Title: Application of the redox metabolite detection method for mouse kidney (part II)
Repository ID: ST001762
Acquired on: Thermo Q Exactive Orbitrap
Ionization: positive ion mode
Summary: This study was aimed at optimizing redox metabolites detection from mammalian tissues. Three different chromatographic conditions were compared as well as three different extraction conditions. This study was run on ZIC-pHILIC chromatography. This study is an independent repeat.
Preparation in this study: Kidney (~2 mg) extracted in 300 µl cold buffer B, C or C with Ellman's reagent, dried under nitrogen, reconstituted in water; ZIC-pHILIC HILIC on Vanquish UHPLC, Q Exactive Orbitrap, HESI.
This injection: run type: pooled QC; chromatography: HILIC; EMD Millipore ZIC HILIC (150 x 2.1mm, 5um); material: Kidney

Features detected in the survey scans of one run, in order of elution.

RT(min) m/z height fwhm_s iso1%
10.19 89.060 7.7e4 24 -
10.19 358.980 7.5e4 33 -
10.19 148.025 6.6e4 15 -
10.22 516.426 7.3e5 191 -
10.22 357.123 6.5e5 19 17
10.22 282.118 4.2e5 15 -
10.22 255.009 3.9e5 22 -
10.22 428.177 3.3e5 15 -
10.22 233.027 3.2e5 22 -
10.22 305.145 3.1e5 13 -
10.22 260.053 2.6e5 11 -
10.22 357.081 2.6e5 11 -
10.22 330.202 1.9e5 15 -
10.22 236.998 1.8e5 22 -
10.22 333.202 1.6e5 11 -
10.22 304.107 1.6e5 13 -
10.22 248.124 1.6e5 13 -
10.22 451.007 1.4e5 11 -
10.22 385.147 1.4e5 11 -
10.22 113.060 1.0e5 45 -
10.22 333.166 1.0e5 11 -
10.22 282.221 1.0e5 24 -
10.22 317.145 9.6e4 15 -
10.22 510.049 9.6e4 11 -
10.22 209.077 9.5e4 13 -
10.22 86.060 8.4e4 20 -
10.22 172.072 8.2e4 13 -
10.22 102.055 8.1e4 17 -
10.22 280.104 7.1e4 9 -
10.22 573.492 6.4e4 9 -
10.26 191.066 7.9e5 17 -
10.26 256.094 4.1e5 32 -
10.26 450.158 3.6e5 15 -
10.26 182.165 2.2e5 103 -
10.26 277.046 2.1e5 13 -
10.26 174.998 1.4e5 17 -
10.26 332.156 1.4e5 13 -
10.26 276.155 1.4e5 13 -
10.26 231.011 1.3e5 13 -
10.26 286.095 1.3e5 22 -
10.26 271.129 1.3e5 11 -
10.26 304.100 1.0e5 9 -
10.26 664.172 9.9e4 11 -
10.26 263.160 8.5e4 17 -
10.26 351.176 8.4e4 9 -
10.26 469.018 8.1e4 9 -
10.26 303.112 7.1e4 13 -
10.29 231.097 6.6e5 13 -
10.29 484.111 5.2e5 17 20
10.29 303.166 4.4e5 15 -
10.29 451.240 3.6e5 13 -
10.29 300.167 1.8e5 20 -
10.29 376.172 1.5e5 9 -
10.29 156.987 1.4e5 19 -
10.29 213.048 1.4e5 15 -
10.29 301.150 1.2e5 11 -
10.29 239.148 1.1e5 39 -
10.29 332.193 9.8e4 11 -
10.29 170.012 9.4e4 13 -
10.29 196.133 8.8e4 24 -
10.29 149.117 7.7e4 35 -
10.33 175.083 8.6e5 15 -
10.33 126.103 7.5e5 24 -
10.33 527.159 4.0e5 20 -
10.33 365.105 3.7e5 31 -
10.33 337.088 3.3e5 20 -
10.33 318.130 2.6e5 22 -
10.33 332.145 2.4e5 15 -
10.33 267.134 2.0e5 15 -
10.33 241.118 2.0e5 13 -
10.33 371.229 1.8e5 17 -
10.33 217.191 1.6e5 20 -
10.33 439.142 1.6e5 11 -
10.33 375.224 1.5e5 15 -
10.33 585.046 1.5e5 9 -
10.33 295.150 1.4e5 15 -
10.33 367.121 1.3e5 15 -
10.33 232.043 1.2e5 13 -
10.33 568.185 9.6e4 22 -
10.33 289.176 8.4e4 13 -
10.33 417.041 7.9e4 20 -
10.33 370.052 6.5e4 13 -
10.37 321.129 6.0e5 17 -
10.37 697.102 5.6e5 9 -
10.37 290.084 3.4e5 11 -
10.37 206.113 3.0e5 15 -
10.37 393.018 2.7e5 9 -
10.37 278.987 2.7e5 11 -
10.37 719.084 2.6e5 9 -
10.37 275.171 2.5e5 11 -
10.37 517.430 2.4e5 199 -
10.37 589.079 2.4e5 9 -
10.37 287.135 2.1e5 15 -
10.37 180.087 2.0e5 22 -
10.37 387.010 2.0e5 13 -
10.37 427.032 2.0e5 13 -
10.37 271.140 1.9e5 17 -
10.37 324.192 1.8e5 11 -
10.37 358.209 1.8e5 22 -
10.37 231.026 1.6e5 17 -
10.37 234.077 1.2e5 22 -
10.37 296.161 9.8e4 9 -
10.37 265.009 8.4e4 9 -
10.40 337.160 4.6e5 15 -
10.40 437.203 2.0e5 11 -
10.40 233.042 1.8e5 15 -
10.40 253.008 1.3e5 20 -
10.40 448.291 8.0e4 17 -
10.40 233.175 7.3e4 35 -
10.44 512.056 5.6e5 9 -
10.44 309.165 3.2e5 15 -
10.44 262.149 2.7e5 22 -
10.44 352.114 2.2e5 17 -
10.44 394.112 2.1e5 15 -
10.44 185.990 2.0e5 22 -
10.44 292.114 1.9e5 15 -
10.44 248.087 1.9e5 28 -
10.44 257.124 1.9e5 11 -
10.44 298.176 1.8e5 13 -
10.44 300.038 1.7e5 35 -
10.44 319.186 1.5e5 11 -
10.44 427.219 1.4e5 11 -
10.44 284.160 1.2e5 9 -
10.44 348.141 1.1e5 13 -
10.44 136.105 9.0e4 24 -
10.44 204.134 7.9e4 11 -
10.44 269.106 7.6e4 9 -
10.44 125.096 7.2e4 9 -
10.48 349.135 5.6e5 26 13
10.48 232.140 4.8e5 24 -
10.48 383.105 3.0e5 15 -
10.48 631.093 2.7e5 11 -
10.48 210.196 2.1e5 140 -
10.48 362.156 2.0e5 17 -
10.48 272.089 1.8e5 20 -
10.48 238.038 1.6e5 20 -
10.48 176.165 1.4e5 22 -
10.48 353.207 1.4e5 13 -
10.48 748.299 1.4e5 13 -
10.48 414.161 1.1e5 9 -
10.48 215.158 1.0e5 58 -
10.48 302.171 9.1e4 11 -
10.48 148.025 8.9e4 13 -
10.48 295.165 8.6e4 9 -
10.48 327.078 8.5e4 30 -
10.48 394.028 7.9e4 13 -
10.48 308.091 7.4e4 13 -
10.48 329.182 6.5e4 15 -
10.48 120.089 6.5e4 9 -
10.51 246.108 6.9e5 22 -
10.51 278.098 3.8e5 13 -
10.51 220.004 3.3e5 20 -
10.51 221.077 3.0e5 15 -
10.51 284.121 2.8e5 22 -
10.51 343.012 1.6e5 15 -
10.51 250.056 1.1e5 13 -
10.51 213.016 1.1e5 11 -
10.51 475.096 9.9e4 9 -
10.51 171.100 9.8e4 35 -
10.51 209.154 8.1e4 28 -
10.51 422.225 7.0e4 13 -
10.51 277.180 6.3e4 17 -
10.55 446.047 5.7e5 13 -
10.55 286.176 4.9e5 17 -
10.55 565.084 3.0e5 9 -
10.55 422.979 2.6e5 17 -
10.55 545.987 2.0e5 11 -
10.55 120.966 1.9e5 20 -
10.55 372.046 1.8e5 9 -
10.55 569.056 1.5e5 13 -
10.55 274.123 1.4e5 13 -
10.55 667.123 1.3e5 9 -
10.55 179.982 1.1e5 15 -
10.55 504.172 1.1e5 11 -
10.55 192.138 1.1e5 39 -
10.55 457.927 1.0e5 15 -
10.55 687.007 9.4e4 9 -
10.55 500.969 8.9e4 11 -
10.55 168.123 7.9e4 11 -
10.55 280.162 7.7e4 26 -
10.55 263.106 7.2e4 11 -
10.55 532.188 6.8e4 11 -
10.55 179.991 6.6e4 11 -
10.58 261.155 5.7e5 22 -
10.58 271.105 3.7e5 22 -
10.58 176.961 2.5e5 19 -
10.58 299.970 2.2e5 17 -
10.58 465.079 2.2e5 15 -
10.58 502.945 1.5e5 11 -
10.58 444.961 1.3e5 15 -
10.58 424.986 1.3e5 13 -
10.58 347.229 1.2e5 17 -
10.58 424.038 1.1e5 11 -
10.58 203.007 9.6e4 15 -
10.58 468.029 9.4e4 9 -
10.58 522.965 9.3e4 11 -
10.58 354.068 9.1e4 11 -
10.58 256.928 8.5e4 9 -
10.58 234.144 8.3e4 13 -
10.58 247.112 6.3e4 11 -
10.62 402.056 3.6e5 15 -
10.62 305.109 1.6e5 15 -
10.62 379.936 1.4e5 11 -
10.62 473.905 1.2e5 15 -
10.62 543.076 1.1e5 9 -
10.62 278.063 1.1e5 11 -
10.62 306.095 1.1e5 9 -
10.62 459.902 1.0e5 9 -
10.62 746.553 9.9e4 22 -
10.62 101.060 7.5e4 9 -
10.62 136.931 6.6e4 11 -
10.62 102.091 6.2e4 13 -
10.62 244.191 6.2e4 11 -
10.66 353.065 6.0e5 17 -
10.66 434.143 3.7e5 15 -
10.66 283.967 2.7e5 19 -
10.66 212.032 1.8e5 13 -
10.66 209.059 1.0e5 13 -
10.66 381.944 8.9e4 17 -
10.66 332.006 8.2e4 37 -
10.66 115.075 7.5e4 24 -
10.66 280.105 7.4e4 13 -
10.69 335.074 5.6e5 13 -
10.69 384.150 2.8e5 19 -
10.69 325.160 2.7e5 26 -
10.69 263.053 2.4e5 13 -
10.69 401.918 1.9e5 17 -
10.69 347.072 1.6e5 17 -
10.69 109.028 1.6e5 13 -
10.69 303.119 1.6e5 28 -
10.69 170.021 1.3e5 13 -
10.69 321.952 1.3e5 17 -
10.69 414.884 1.2e5 19 -
10.69 336.057 1.1e5 11 -
10.69 145.050 1.0e5 17 -
10.69 196.133 1.0e5 32 -
10.69 339.103 9.8e4 15 -
10.69 380.858 9.2e4 11 -
10.69 253.103 9.0e4 15 -
10.69 282.221 8.1e4 17 -
10.73 118.061 6.9e5 9 -
10.73 383.229 5.6e5 17 -
10.73 333.177 4.6e5 17 -
10.73 263.124 4.4e5 26 -
10.73 298.097 4.3e5 9 -
10.73 283.019 3.9e5 19 -
10.73 216.063 3.1e5 9 -
10.73 214.091 2.8e5 52 -
10.73 295.059 2.5e5 15 -
10.73 149.064 2.2e5 19 -
10.73 653.132 1.8e5 13 -
10.73 290.086 1.8e5 15 -
10.73 253.118 1.7e5 13 -
10.73 176.103 1.6e5 17 -
10.73 887.127 1.6e5 13 -
10.73 261.037 1.4e5 22 -
10.73 293.098 1.4e5 26 -
10.73 240.925 1.4e5 11 -
10.73 250.086 1.4e5 228 -
10.73 279.047 1.3e5 9 -
10.73 576.411 1.3e5 19 -
10.73 257.077 1.3e5 11 -
10.73 330.080 1.2e5 13 -
10.73 125.071 1.2e5 41 -
10.73 150.112 1.2e5 15 -
10.73 357.056 1.1e5 9 -
10.73 430.862 1.1e5 13 -
10.73 237.196 1.1e5 22 -
10.73 271.069 1.1e5 9 -
10.73 84.044 1.1e5 9 -
10.73 436.866 1.0e5 9 -
10.73 415.212 9.8e4 15 -
10.73 240.142 9.6e4 19 -
10.73 290.171 9.3e4 32 -
10.73 211.169 9.1e4 17 -
10.73 267.134 9.0e4 9 -
10.73 437.346 7.9e4 43 -
10.73 312.167 7.8e4 43 -
10.73 417.040 7.5e4 13 -
10.73 159.149 7.4e4 15 -
10.73 350.326 7.4e4 11 -
10.73 189.123 7.1e4 11 -
10.73 127.075 6.3e4 9 -
10.76 226.128 6.0e5 24 -
10.76 522.203 4.0e5 17 -
10.76 254.087 3.2e5 24 -
10.76 312.116 1.9e5 11 -
10.76 304.150 1.4e5 13 -
10.76 116.071 9.5e4 9 -
10.80 289.176 2.2e5 11 -
10.80 297.144 1.4e5 15 -
10.80 199.101 1.2e5 13 -
10.84 274.176 9.3e5 15 13
10.84 237.016 5.8e5 15 -
10.84 275.171 5.8e5 15 -
10.84 348.140 5.7e5 13 -
10.84 273.037 5.7e5 15 -
10.84 527.159 5.1e5 15 -
10.84 339.140 5.0e5 19 -
10.84 313.029 4.8e5 15 -
10.84 268.048 4.2e5 15 -
10.84 377.112 4.0e5 13 -
10.84 360.140 1.5e5 15 -
10.84 269.106 1.4e5 17 -
10.84 588.087 1.4e5 9 -
10.84 340.088 1.2e5 15 -
10.84 304.186 1.2e5 11 -
10.84 384.232 1.1e5 11 -
10.84 244.067 1.1e5 19 -
10.84 528.187 1.1e5 11 -
10.84 106.050 1.0e5 15 -
10.84 191.139 9.7e4 15 -
10.84 414.971 9.6e4 17 -
10.84 140.995 9.0e4 9 -
10.84 530.151 8.2e4 11 -
10.84 359.193 6.8e4 11 -
10.87 233.149 6.7e5 13 -
10.87 411.075 4.9e5 17 -
10.87 453.198 4.8e5 11 -
10.87 411.114 3.8e5 17 -
10.87 219.026 3.5e5 17 -
10.87 469.050 3.4e5 13 -
10.87 308.127 3.0e5 15 -
10.87 346.041 2.6e5 17 -
10.87 948.214 2.5e5 15 -
10.87 348.057 2.0e5 22 -
10.87 279.072 1.7e5 13 -
10.87 235.129 1.5e5 11 -
10.87 308.091 1.5e5 30 -
10.87 947.963 1.4e5 13 179
10.87 112.050 1.2e5 26 -
10.87 509.007 1.2e5 15 -
10.87 336.105 1.1e5 28 -
10.87 307.026 1.1e5 13 -
10.87 391.147 1.1e5 11 -
10.87 244.079 1.0e5 15 -
10.87 367.098 1.0e5 11 -
10.87 404.214 8.9e4 13 -
10.87 310.176 8.3e4 9 -
10.87 192.168 7.8e4 37 -
10.87 505.069 6.4e4 9 -
10.91 260.076 1.9e5 17 -
10.91 421.157 1.3e5 13 -
10.91 261.144 1.3e5 17 -
10.91 97.028 9.4e4 13 -
10.91 330.166 9.3e4 11 -
10.91 297.058 8.3e4 9 -
10.93 746.218 2.4e5 28 -
10.94 258.145 8.7e5 19 11
10.94 400.146 3.9e5 13 -
10.94 562.155 3.5e5 15 25
10.94 246.145 2.6e5 28 -
10.94 948.716 2.5e5 11 -
10.94 257.124 2.5e5 22 -
10.94 152.071 2.3e5 54 -
10.94 147.113 2.3e5 26 -
10.94 315.095 1.6e5 15 -
10.94 260.044 1.5e5 22 -
10.94 255.101 1.5e5 11 -
10.94 303.047 1.4e5 19 -
10.94 387.065 1.3e5 13 -
10.94 232.043 1.2e5 24 -
10.94 304.066 1.2e5 15 -
10.94 427.040 1.1e5 9 -
10.94 570.999 1.1e5 13 -
10.94 390.104 1.1e5 9 -
10.94 616.177 1.0e5 22 -
10.94 120.089 9.9e4 13 -
10.94 86.060 9.4e4 143 -
10.94 162.112 9.0e4 13 -
10.94 153.091 8.2e4 9 -
10.94 282.144 8.1e4 9 -
10.98 422.036 9.1e5 17 -
10.98 589.045 7.8e5 13 15
10.98 368.122 7.1e5 13 13
10.98 252.992 4.9e5 28 -
10.98 654.062 2.8e5 13 -
10.98 529.971 2.8e5 22 -
10.98 144.065 2.5e5 26 -
10.98 424.041 2.1e5 15 -
10.98 689.206 1.6e5 13 -
10.98 426.991 1.4e5 13 -
10.98 176.037 1.1e5 11 -
10.98 274.014 1.1e5 13 -
10.98 332.999 9.0e4 15 -
10.98 389.080 8.2e4 13 -
10.98 102.091 8.0e4 19 -
10.98 438.379 7.7e4 9 -
10.98 211.169 7.3e4 17 -
10.98 123.117 7.2e4 13 -
10.98 168.123 6.5e4 9 -
11.00 746.553 1.5e5 13 -
11.00 746.136 1.2e5 24 171
11.02 273.144 2.6e5 19 -
11.02 611.026 2.5e5 13 -
11.02 395.025 2.2e5 13 -
11.02 160.060 1.9e5 24 -
11.02 567.062 1.4e5 11 -
11.02 271.140 1.2e5 13 -
11.02 297.108 1.0e5 9 -
